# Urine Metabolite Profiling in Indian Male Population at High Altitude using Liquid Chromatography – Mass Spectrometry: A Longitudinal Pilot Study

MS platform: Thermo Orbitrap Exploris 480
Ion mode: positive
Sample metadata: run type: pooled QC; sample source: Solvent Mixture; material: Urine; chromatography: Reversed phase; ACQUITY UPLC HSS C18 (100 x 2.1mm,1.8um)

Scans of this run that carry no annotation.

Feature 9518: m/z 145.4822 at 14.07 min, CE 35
- Dominant (> 70 %): 121.9661
- Minor (10–30 %): 103.9556
- Trace (≤ 10 %): 62.9290, 100.0757, 122.9692, 131.9617

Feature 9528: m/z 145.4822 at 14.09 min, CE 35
- Dominant (> 70 %): 121.9661
- Minor (10–30 %): 103.9556
- Trace (≤ 10 %): 62.9290, 100.0757, 100.1120, 122.9693, 131.9617

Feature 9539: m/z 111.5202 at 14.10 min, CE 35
- Dominant (> 70 %): 88.0042
- Major (30–70 %): 42.0338, 68.0075, 78.9989, 87.0040, 89.0019, 91.0234
- Minor (10–30 %): 59.0022, 77.0127, 77.9987, 79.9966, 90.0085, 91.0057, 99.0137, 100.0106, 100.0287
- Trace (≤ 10 %): 49.9969, 56.9648, 61.0396, 80.0171, 97.0094, 110.0199

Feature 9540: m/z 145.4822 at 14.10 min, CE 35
- Dominant (> 70 %): 121.9661
- Major (30–70 %): 103.9556
- Minor (10–30 %): 131.9617
- Trace (≤ 10 %): 62.9290, 86.0600, 100.0757

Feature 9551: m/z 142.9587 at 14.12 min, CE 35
- Dominant (> 70 %): 101.0709
- Minor (10–30 %): 89.0184
- Trace (≤ 10 %): 43.0166, 43.0178, 44.0495, 65.0129, 98.0238, 98.9867, 114.0665, 118.9673

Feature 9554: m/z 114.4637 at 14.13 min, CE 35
- Dominant (> 70 %): 86.0713

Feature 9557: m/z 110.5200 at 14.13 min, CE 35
- Dominant (> 70 %): 77.9987, 87.0040
- Minor (10–30 %): 42.0338
- Trace (≤ 10 %): 68.9934, 88.0041, 90.0086, 96.0093, 99.0138

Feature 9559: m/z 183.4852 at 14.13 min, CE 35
- Dominant (> 70 %): 97.9688, 113.9637
- Major (30–70 %): 141.9586
- Trace (≤ 10 %): 56.9422, 131.9743, 138.9953, 142.9611, 154.9903, 159.9692

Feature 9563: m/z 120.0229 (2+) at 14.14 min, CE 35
- Dominant (> 70 %): 61.0396, 87.5016, 113.9636
- Major (30–70 %): 96.5069, 99.0096, 131.9742, 132.9694
- Minor (10–30 %): 108.0149, 154.9902, 155.9854
- Trace (≤ 10 %): 74.0600, 78.4963, 87.0035, 89.0183, 89.9636, 98.0236, 99.5116, 100.5263, 112.9796, 130.9901, 150.9800, 173.9960

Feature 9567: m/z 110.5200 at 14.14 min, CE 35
- Dominant (> 70 %): 77.9987, 87.0040
- Minor (10–30 %): 42.0338
- Trace (≤ 10 %): 68.9934, 88.0042, 90.0086, 96.0093, 99.0139

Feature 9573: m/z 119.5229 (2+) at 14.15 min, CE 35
- Dominant (> 70 %): 61.0396, 87.5016, 99.0096, 113.9636
- Major (30–70 %): 96.5069, 131.9742, 132.9694
- Minor (10–30 %): 108.0149, 119.5229, 154.9902, 155.9854
- Trace (≤ 10 %): 74.0600, 78.4963, 89.0183, 89.9636, 98.0236, 99.5114, 100.5264, 102.0549, 112.9797, 150.9801, 173.9960

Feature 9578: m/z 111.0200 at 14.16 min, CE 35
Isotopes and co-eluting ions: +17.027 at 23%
- Dominant (> 70 %): 77.9987, 87.0040
- Minor (10–30 %): 42.0338
- Trace (≤ 10 %): 68.9934, 88.0040, 90.0085, 96.0092, 99.0138

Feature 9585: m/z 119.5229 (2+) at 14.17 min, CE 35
- Dominant (> 70 %): 61.0396, 113.9636
- Major (30–70 %): 87.5016, 96.5069, 99.0096, 131.9742, 132.9694
- Minor (10–30 %): 108.0149, 119.5229, 154.9902
- Trace (≤ 10 %): 72.9371, 74.0600, 78.4963, 89.0184, 89.9637, 98.0236, 99.5115, 100.5264, 112.9797, 130.9902, 155.9854, 173.9960

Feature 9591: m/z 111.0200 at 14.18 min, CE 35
- Dominant (> 70 %): 77.9987, 87.0040
- Minor (10–30 %): 42.0338
- Trace (≤ 10 %): 68.9934, 88.0040, 90.0086, 96.0093, 99.0137

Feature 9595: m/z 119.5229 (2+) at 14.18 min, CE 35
- Dominant (> 70 %): 61.0396, 87.5016, 113.9636
- Major (30–70 %): 96.5069, 99.0096, 131.9742, 132.9694
- Minor (10–30 %): 108.0149, 119.5228, 154.9902
- Trace (≤ 10 %): 74.0600, 78.4963, 89.0183, 89.9636, 98.0236, 99.5114, 100.5263, 102.0549, 130.9901, 150.9800, 155.9854, 173.9959

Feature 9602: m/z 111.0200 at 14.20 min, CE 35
- Dominant (> 70 %): 77.9987, 87.0040
- Minor (10–30 %): 42.0338
- Trace (≤ 10 %): 68.9934, 88.0041, 90.0086, 96.0093, 99.0139

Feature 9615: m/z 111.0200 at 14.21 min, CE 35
- Dominant (> 70 %): 87.0040
- Major (30–70 %): 77.9987
- Minor (10–30 %): 42.0338
- Trace (≤ 10 %): 68.9934, 83.0603, 88.0041, 90.0085, 96.0092, 99.0139

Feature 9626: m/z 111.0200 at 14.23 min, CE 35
- Dominant (> 70 %): 87.0040
- Major (30–70 %): 77.9987
- Minor (10–30 %): 42.0338
- Trace (≤ 10 %): 68.0074, 68.9934, 83.0602, 88.0041, 90.0086, 96.0093, 99.0138

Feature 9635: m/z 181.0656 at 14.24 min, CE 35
- Dominant (> 70 %): 105.0335
- Trace (≤ 10 %): 106.0368, 135.0553

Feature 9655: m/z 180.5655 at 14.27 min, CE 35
- Dominant (> 70 %): 105.0334
- Trace (≤ 10 %): 69.0335, 106.0368, 135.0553

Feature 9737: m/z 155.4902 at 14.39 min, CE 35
- Dominant (> 70 %): 113.9636
- Minor (10–30 %): 72.9371, 114.0661, 131.9742
- Trace (≤ 10 %): 90.9476, 109.1012, 110.0713, 132.9695

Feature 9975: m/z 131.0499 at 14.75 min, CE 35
- Dominant (> 70 %): 84.0443
- Trace (≤ 10 %): 74.0237, 84.0808, 85.0477, 85.0647, 89.0184, 98.0237, 131.0538

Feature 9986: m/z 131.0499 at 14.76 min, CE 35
- Dominant (> 70 %): 84.0444
- Trace (≤ 10 %): 61.0397, 74.0237, 84.0807, 85.0478, 85.0648, 88.0393, 89.0184, 98.0236, 114.0913, 131.0537

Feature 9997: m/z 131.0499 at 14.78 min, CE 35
- Dominant (> 70 %): 84.0444
- Trace (≤ 10 %): 74.0236, 84.0807, 85.0478, 85.0648, 89.0183, 98.0237, 131.0537

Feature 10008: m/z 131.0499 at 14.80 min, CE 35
- Dominant (> 70 %): 84.0443
- Trace (≤ 10 %): 74.0236, 84.0808, 85.0477, 85.0648, 88.0393, 89.0183, 98.0237, 131.0536

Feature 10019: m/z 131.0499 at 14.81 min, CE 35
- Dominant (> 70 %): 84.0444
- Trace (≤ 10 %): 74.0237, 84.0808, 85.0478, 85.0648, 88.0393, 89.0184, 98.0238, 114.0913, 131.0532

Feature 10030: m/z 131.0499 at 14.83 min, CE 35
- Dominant (> 70 %): 84.0444
- Trace (≤ 10 %): 74.0236, 84.0807, 85.0478, 85.0647, 89.0184, 98.0237, 114.0915, 131.0538

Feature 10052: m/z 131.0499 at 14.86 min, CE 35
- Dominant (> 70 %): 84.0444
- Trace (≤ 10 %): 74.0237, 84.0808, 85.0477, 85.0648, 88.0394, 89.0184, 98.0237, 131.0537

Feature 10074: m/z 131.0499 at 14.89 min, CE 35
- Dominant (> 70 %): 84.0444
- Trace (≤ 10 %): 74.0237, 84.0807, 85.0477, 85.0647, 89.0184, 131.0538

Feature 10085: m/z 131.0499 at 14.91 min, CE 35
- Dominant (> 70 %): 84.0443
- Trace (≤ 10 %): 74.0236, 84.0807, 85.0477, 89.0184, 98.0236, 114.0913, 131.0535
